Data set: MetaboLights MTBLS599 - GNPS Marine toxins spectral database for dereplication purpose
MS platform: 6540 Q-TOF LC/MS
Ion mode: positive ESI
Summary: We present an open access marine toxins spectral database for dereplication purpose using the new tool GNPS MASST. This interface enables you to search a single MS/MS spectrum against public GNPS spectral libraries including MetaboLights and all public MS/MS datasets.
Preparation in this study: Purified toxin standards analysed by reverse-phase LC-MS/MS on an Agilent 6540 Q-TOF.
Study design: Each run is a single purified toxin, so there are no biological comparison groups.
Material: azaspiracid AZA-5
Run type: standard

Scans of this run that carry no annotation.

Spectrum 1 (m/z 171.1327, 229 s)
moz: [62.929, 64.926, 65.038, 67.053, 70.065, 71.049, 73.028, 77.038, 79.054, 81.069, 87.044, 89.060, 90.977, 91.054, 93.069, 105.069, 123.080, 133.087]
I: [100.0, 43.8, 11.7, 17.3, 24.4, 12.1, 23.9, 24.2, 20.4, 18.6, 22.4, 34.5, 10.5, 15.1, 14.9, 15.0, 16.1, 11.8]

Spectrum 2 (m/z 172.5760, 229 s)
moz: [62.929, 64.927, 65.038, 67.054, 69.069, 70.064, 71.049, 73.028, 77.039, 79.053, 81.069, 87.044, 89.060, 91.054, 93.069, 105.068, 123.079, 133.085]
I: [100.0, 40.3, 10.8, 21.8, 12.2, 16.8, 12.4, 18.7, 26.7, 19.4, 12.7, 13.6, 34.0, 24.0, 14.3, 11.2, 10.9, 12.0]

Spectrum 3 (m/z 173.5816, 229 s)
moz: [62.929, 64.927, 67.054, 69.070, 70.065, 71.048, 73.028, 77.039, 79.054, 80.053, 81.070, 87.044, 89.059, 90.976, 91.054, 93.069, 105.069, 133.085]
I: [100.0, 50.4, 19.6, 14.8, 20.6, 10.8, 11.7, 30.9, 17.8, 11.3, 17.0, 23.4, 40.5, 10.2, 20.3, 9.7, 10.5, 18.8]

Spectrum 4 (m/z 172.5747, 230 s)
moz: [62.929, 64.927, 67.053, 69.069, 70.065, 71.049, 73.028, 77.038, 79.054, 80.054, 81.069, 87.043, 89.059, 91.054, 93.069, 105.069, 123.080, 133.084]
I: [100.0, 45.6, 24.4, 15.4, 11.3, 15.1, 15.9, 33.0, 22.0, 12.0, 12.6, 20.4, 44.2, 23.4, 12.3, 13.6, 10.7, 14.7]

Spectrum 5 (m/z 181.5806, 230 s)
moz: [62.929, 64.927, 65.039, 67.054, 69.070, 70.065, 73.028, 77.038, 79.054, 80.052, 81.070, 87.044, 89.060, 91.054, 93.070, 95.085, 105.069, 107.084]
I: [100.0, 33.9, 9.3, 24.0, 11.1, 19.9, 14.8, 28.3, 17.5, 11.8, 18.3, 16.5, 36.7, 20.3, 13.1, 10.0, 12.6, 10.1]

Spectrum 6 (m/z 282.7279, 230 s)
moz: [62.929, 64.927, 67.053, 69.070, 70.065, 71.050, 73.028, 77.038, 79.054, 80.051, 81.069, 87.043, 89.059, 91.054, 93.069, 105.070, 107.085, 133.084]
I: [100.0, 43.9, 24.4, 15.7, 16.5, 11.4, 16.9, 25.9, 12.2, 11.0, 15.6, 18.8, 39.9, 18.4, 13.8, 14.1, 12.5, 10.1]

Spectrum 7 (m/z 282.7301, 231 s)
moz: [62.929, 64.927, 65.038, 67.054, 69.034, 69.069, 70.065, 73.028, 77.038, 79.054, 81.069, 83.048, 87.043, 89.059, 91.054, 93.068, 95.085, 133.085]
I: [100.0, 31.4, 10.8, 14.9, 9.1, 13.7, 23.5, 20.2, 31.3, 17.3, 18.2, 10.2, 19.0, 44.0, 18.7, 10.4, 12.4, 9.9]

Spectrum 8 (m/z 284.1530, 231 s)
moz: [62.929, 64.927, 67.054, 69.070, 70.065, 71.049, 73.028, 77.038, 79.053, 81.070, 87.044, 89.059, 91.054, 93.070, 95.085, 105.069, 133.085, 282.220]
I: [100.0, 45.8, 27.9, 14.1, 20.5, 16.3, 19.3, 25.6, 19.1, 12.1, 16.0, 37.9, 15.0, 13.2, 13.0, 12.4, 10.2, 8.9]

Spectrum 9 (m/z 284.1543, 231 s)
moz: [62.929, 64.927, 65.039, 67.054, 69.069, 70.065, 71.048, 73.028, 77.038, 79.054, 81.070, 87.043, 89.059, 91.053, 93.069, 105.069, 119.085, 133.087]
I: [100.0, 47.6, 13.1, 15.4, 14.5, 18.9, 11.1, 15.4, 24.6, 21.0, 20.9, 15.7, 38.0, 21.7, 13.7, 12.3, 11.5, 13.5]

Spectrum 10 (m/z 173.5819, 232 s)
moz: [62.929, 64.927, 65.038, 67.054, 69.069, 70.064, 73.028, 77.038, 79.054, 81.069, 87.044, 89.059, 90.976, 91.053, 93.069, 95.085, 107.085, 133.085]
I: [100.0, 40.4, 13.3, 28.0, 12.0, 30.2, 13.5, 31.7, 23.2, 21.3, 22.6, 45.8, 11.5, 21.4, 18.6, 11.8, 15.1, 13.7]

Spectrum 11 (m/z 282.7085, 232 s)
moz: [62.929, 64.927, 65.038, 67.054, 69.070, 70.065, 71.048, 73.028, 77.038, 79.053, 80.052, 81.070, 87.044, 89.059, 91.054, 93.069, 105.069, 133.086]
I: [100.0, 37.5, 11.3, 20.3, 15.9, 19.7, 10.9, 13.4, 27.9, 15.8, 10.9, 22.7, 22.1, 46.5, 16.2, 12.8, 13.1, 15.6]

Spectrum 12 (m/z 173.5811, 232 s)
moz: [62.929, 64.927, 67.054, 69.070, 70.065, 71.049, 73.028, 77.039, 79.054, 81.069, 87.044, 89.059, 90.975, 91.054, 93.069, 95.084, 105.069, 133.085]
I: [100.0, 45.7, 24.7, 10.5, 24.5, 12.0, 16.2, 33.2, 21.1, 22.8, 19.5, 43.8, 10.7, 23.4, 12.2, 12.9, 14.3, 10.8]

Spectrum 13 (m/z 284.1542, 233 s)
moz: [62.929, 64.927, 65.038, 67.054, 69.069, 70.065, 73.028, 77.038, 79.054, 80.053, 81.069, 87.044, 89.059, 91.054, 93.068, 95.085, 105.068, 133.085]
I: [100.0, 39.7, 11.2, 28.8, 11.0, 21.8, 20.9, 33.6, 18.7, 9.8, 15.5, 19.0, 43.3, 20.5, 11.6, 13.4, 15.0, 10.3]

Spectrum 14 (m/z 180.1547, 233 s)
moz: [62.929, 64.927, 67.054, 69.069, 70.065, 71.049, 73.028, 77.038, 79.054, 81.069, 87.044, 89.059, 90.976, 91.054, 93.069, 95.085, 105.069, 133.087]
I: [100.0, 44.7, 21.2, 13.7, 29.4, 12.6, 13.1, 29.0, 22.0, 15.3, 20.1, 46.8, 10.4, 22.1, 13.6, 12.1, 11.8, 12.4]

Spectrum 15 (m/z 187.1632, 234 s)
moz: [62.929, 64.927, 67.054, 69.070, 70.065, 71.048, 73.028, 77.038, 79.054, 80.053, 81.070, 87.043, 88.075, 89.059, 91.053, 95.085, 107.084, 133.086]
I: [100.0, 36.8, 32.7, 13.6, 36.6, 15.4, 16.4, 28.6, 21.8, 12.3, 22.9, 21.4, 12.0, 50.1, 20.7, 13.6, 10.2, 18.5]

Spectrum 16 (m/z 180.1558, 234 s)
moz: [62.928, 64.927, 67.053, 70.065, 71.050, 73.029, 77.038, 79.054, 80.053, 81.069, 87.044, 89.059, 91.054, 93.070, 95.084, 105.069, 123.079, 133.087]
I: [100.0, 38.2, 24.2, 34.8, 12.1, 11.4, 31.5, 15.6, 11.5, 19.6, 15.4, 39.1, 15.7, 10.5, 9.9, 11.4, 10.3, 9.8]

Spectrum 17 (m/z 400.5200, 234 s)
moz: [62.929, 64.926, 65.038, 67.054, 69.070, 70.065, 73.029, 77.038, 79.054, 81.069, 87.044, 88.075, 89.059, 91.054, 95.084, 105.069, 123.080, 133.086]
I: [100.0, 34.9, 11.6, 25.3, 10.6, 31.6, 9.7, 27.3, 25.8, 14.0, 17.7, 16.0, 43.4, 17.2, 9.9, 11.7, 9.8, 12.3]

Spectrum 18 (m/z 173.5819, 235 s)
moz: [62.929, 64.927, 67.054, 69.069, 70.065, 71.048, 73.028, 77.038, 79.054, 81.069, 87.044, 88.075, 89.059, 91.053, 93.068, 95.084, 107.085, 133.085]
I: [100.0, 46.5, 21.3, 11.6, 56.1, 11.7, 15.2, 27.2, 19.9, 20.9, 22.1, 9.7, 50.0, 18.9, 13.6, 10.0, 9.8, 11.3]

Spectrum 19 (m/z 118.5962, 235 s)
moz: [62.929, 64.927, 67.054, 69.070, 70.065, 71.049, 73.028, 77.038, 79.054, 80.052, 81.070, 87.044, 88.075, 89.059, 91.054, 93.068, 95.085, 105.069]
I: [100.0, 47.2, 25.7, 12.5, 55.7, 18.2, 19.5, 29.5, 17.3, 12.9, 21.9, 21.3, 21.6, 46.4, 26.8, 10.8, 16.3, 12.4]

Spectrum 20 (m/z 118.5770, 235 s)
moz: [62.928, 64.927, 67.054, 69.069, 70.065, 71.049, 73.028, 77.038, 79.054, 81.069, 83.085, 87.043, 88.076, 89.059, 90.976, 91.054, 93.069, 105.070]
I: [100.0, 32.0, 20.8, 17.3, 59.2, 10.8, 16.7, 32.8, 20.2, 16.7, 10.7, 21.6, 20.2, 50.5, 11.5, 20.0, 10.7, 11.1]

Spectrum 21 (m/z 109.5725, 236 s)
moz: [62.929, 64.927, 65.039, 67.053, 69.070, 70.064, 71.085, 73.028, 77.039, 79.054, 80.055, 81.069, 87.044, 88.075, 89.059, 91.054, 93.070, 95.085]
I: [100.0, 46.3, 12.4, 27.6, 12.3, 65.7, 12.9, 16.4, 30.2, 22.2, 12.4, 18.4, 17.2, 23.7, 48.3, 22.4, 14.6, 12.0]

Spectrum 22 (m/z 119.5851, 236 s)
moz: [62.929, 64.927, 65.038, 67.054, 69.070, 70.065, 71.049, 73.028, 77.038, 79.054, 80.052, 81.070, 87.043, 88.075, 89.059, 91.054, 95.085, 105.069]
I: [100.0, 46.1, 13.4, 24.3, 12.3, 68.5, 12.1, 18.4, 26.2, 24.0, 14.3, 24.7, 28.8, 24.2, 52.7, 21.1, 13.0, 11.4]

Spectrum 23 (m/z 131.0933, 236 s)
moz: [62.929, 64.927, 65.038, 67.054, 69.069, 70.065, 71.086, 73.028, 77.038, 79.054, 80.054, 81.070, 87.044, 88.075, 89.059, 91.053, 93.069, 105.069]
I: [100.0, 48.9, 10.6, 25.2, 14.5, 67.0, 10.4, 17.1, 28.9, 21.0, 12.7, 25.9, 25.6, 17.0, 51.2, 22.4, 11.1, 10.4]

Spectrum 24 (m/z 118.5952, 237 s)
moz: [62.929, 64.927, 65.038, 67.054, 69.070, 70.065, 73.028, 77.038, 79.054, 80.053, 81.069, 87.043, 88.075, 89.059, 90.975, 91.054, 93.069, 95.085]
I: [100.0, 46.9, 10.4, 20.5, 16.1, 50.9, 14.1, 31.5, 22.9, 14.8, 16.7, 17.9, 21.4, 48.5, 10.6, 25.1, 9.7, 14.5]

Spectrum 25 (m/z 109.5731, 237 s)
moz: [62.929, 64.927, 65.038, 67.054, 69.069, 70.065, 71.048, 73.027, 77.038, 79.054, 80.054, 81.069, 87.043, 88.075, 89.059, 91.054, 93.069, 95.085]
I: [100.0, 33.2, 9.2, 24.8, 14.2, 66.7, 10.3, 17.8, 30.4, 12.6, 13.3, 19.0, 18.2, 18.5, 43.6, 24.7, 11.2, 11.4]

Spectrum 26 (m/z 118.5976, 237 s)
moz: [62.929, 64.927, 67.054, 69.069, 70.065, 71.049, 73.028, 77.038, 79.054, 80.053, 81.069, 87.043, 88.075, 89.059, 91.054, 95.085, 105.069, 107.085]
I: [100.0, 35.4, 29.5, 15.9, 60.8, 11.4, 15.6, 30.7, 22.8, 12.3, 13.2, 16.0, 16.7, 50.7, 19.3, 11.3, 9.7, 9.8]

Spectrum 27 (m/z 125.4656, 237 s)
moz: [62.922, 64.920, 67.047, 69.062, 70.058, 71.043, 73.021, 77.031, 79.046, 81.061, 83.077, 87.035, 88.067, 89.051, 91.045, 93.060, 95.076, 105.059]
I: [100.0, 44.1, 27.6, 15.0, 54.8, 14.7, 14.3, 34.3, 22.3, 15.9, 10.8, 18.4, 17.9, 48.0, 21.7, 13.0, 13.1, 9.8]

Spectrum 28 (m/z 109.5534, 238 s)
moz: [62.929, 64.927, 65.037, 67.054, 69.070, 70.065, 71.049, 71.085, 73.028, 77.038, 79.053, 81.070, 87.044, 88.075, 89.059, 91.054, 93.069, 105.068]
I: [100.0, 53.5, 9.9, 30.6, 15.3, 51.1, 11.0, 10.7, 18.1, 25.3, 18.8, 22.2, 35.3, 26.4, 43.2, 20.7, 10.7, 14.1]

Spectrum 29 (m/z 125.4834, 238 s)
moz: [62.922, 64.921, 67.047, 69.063, 70.058, 71.041, 73.021, 77.031, 79.046, 80.044, 81.062, 87.035, 88.067, 89.051, 90.968, 91.045, 105.059, 107.075]
I: [100.0, 47.6, 22.9, 13.4, 42.7, 11.4, 28.9, 38.8, 22.4, 12.1, 22.6, 25.0, 11.0, 73.5, 12.6, 20.3, 12.7, 13.0]

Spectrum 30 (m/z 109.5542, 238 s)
moz: [62.929, 64.927, 65.039, 67.053, 69.070, 70.064, 73.029, 77.038, 79.053, 80.054, 81.070, 87.044, 88.075, 89.059, 91.054, 93.069, 105.069, 107.084]
I: [100.0, 30.0, 13.1, 21.0, 11.1, 42.0, 16.9, 34.3, 23.0, 13.5, 21.3, 21.2, 15.7, 57.7, 34.3, 12.7, 11.1, 11.6]
